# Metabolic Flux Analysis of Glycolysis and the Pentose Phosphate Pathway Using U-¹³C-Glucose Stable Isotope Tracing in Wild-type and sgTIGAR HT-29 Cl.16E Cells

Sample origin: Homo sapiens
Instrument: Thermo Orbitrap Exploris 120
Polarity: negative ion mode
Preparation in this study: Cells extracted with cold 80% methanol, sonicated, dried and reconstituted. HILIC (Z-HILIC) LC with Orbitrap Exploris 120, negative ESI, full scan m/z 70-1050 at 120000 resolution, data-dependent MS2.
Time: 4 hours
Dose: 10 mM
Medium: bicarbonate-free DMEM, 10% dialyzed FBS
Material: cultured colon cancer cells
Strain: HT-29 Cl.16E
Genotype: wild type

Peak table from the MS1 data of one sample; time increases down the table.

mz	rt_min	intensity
132.868	0.03	4.7e5
168.989	0.04	8.3e5
189.858	0.05	4.9e5
141.868	0.06	5.2e5
186.898	0.06	3.3e5
134.047	0.06	2.1e5
232.975	0.07	1.5e6
168.989	0.07	8.9e5
187.861	0.07	8.0e5
112.052	0.07	3.9e5
162.839	0.07	6.3e5
226.932	0.07	2.7e5
268.942	0.07	2.4e5
160.842	0.08	6.1e5
164.836	0.08	2.2e5
168.887	0.08	2.0e5
189.858	0.08	5.6e5
214.880	0.08	3.6e5
141.868	0.09	5.7e5
168.989	0.11	8.3e5
119.947	0.12	3.6e5
134.047	0.14	1.9e5
112.052	0.14	3.6e5
154.947	0.14	1.9e5
119.947	0.16	3.8e5
168.989	0.16	8.0e5
134.047	0.17	2.1e5
143.991	0.17	3.8e5
168.989	0.18	8.2e5
119.947	0.19	4.2e5
85.004	0.20	2.6e5
116.929	0.21	3.1e5
119.947	0.21	4.0e5
154.947	0.24	1.8e5
168.989	0.26	8.1e5
143.991	0.26	3.8e5
141.017	0.27	1.9e6
168.989	0.30	7.8e5
143.991	0.30	3.6e5
915.599	0.33	4.7e5
666.060	0.33	2.4e5
773.588	0.33	1.8e5
655.422	0.34	9.7e5
407.295	0.34	1.7e6
623.065	0.34	1.3e6
239.060	0.34	1.1e6
555.286	0.34	9.8e5
585.329	0.34	8.0e5
661.439	0.34	7.3e5
611.063	0.34	6.0e5
165.041	0.34	5.9e5
243.899	0.34	5.5e5
91.022	0.34	5.2e5
162.839	0.34	4.5e5
988.917	0.34	3.5e5
564.344	0.34	3.4e5
149.010	0.34	3.3e5
718.417	0.34	2.3e5
438.949	0.34	2.3e5
245.895	0.34	2.3e5
209.949	0.34	2.3e5
141.868	0.34	2.1e5
659.166	0.34	2.0e5
628.061	0.34	2.0e5
283.110	0.34	2.0e5
496.973	0.34	2.0e5
404.988	0.34	1.9e5
543.296	0.35	1.6e6
242.176	0.35	1.4e6
822.933	0.35	9.2e5
558.260	0.35	8.5e5
157.123	0.35	6.5e5
567.286	0.35	6.4e5
425.306	0.35	5.1e5
375.185	0.35	4.9e5
862.445	0.35	4.6e5
463.012	0.35	4.1e5
402.991	0.35	3.4e5
449.136	0.35	3.3e5
534.262	0.35	3.2e5
429.051	0.35	3.2e5
293.175	0.35	3.2e5
529.317	0.35	3.1e5
299.026	0.35	3.0e5
436.952	0.35	2.5e5
359.154	0.35	2.3e5
610.045	0.35	2.2e5
470.259	0.35	2.2e5
723.178	0.35	1.9e5
656.947	0.35	1.2e6
626.039	0.35	6.0e5
219.175	0.35	5.6e5
874.446	0.35	5.1e5
433.215	0.35	4.4e5
297.047	0.35	4.0e5
302.165	0.35	2.6e5
527.088	0.35	2.6e5
186.114	0.35	2.4e5
325.217	0.35	2.1e5
457.251	0.35	2.1e5
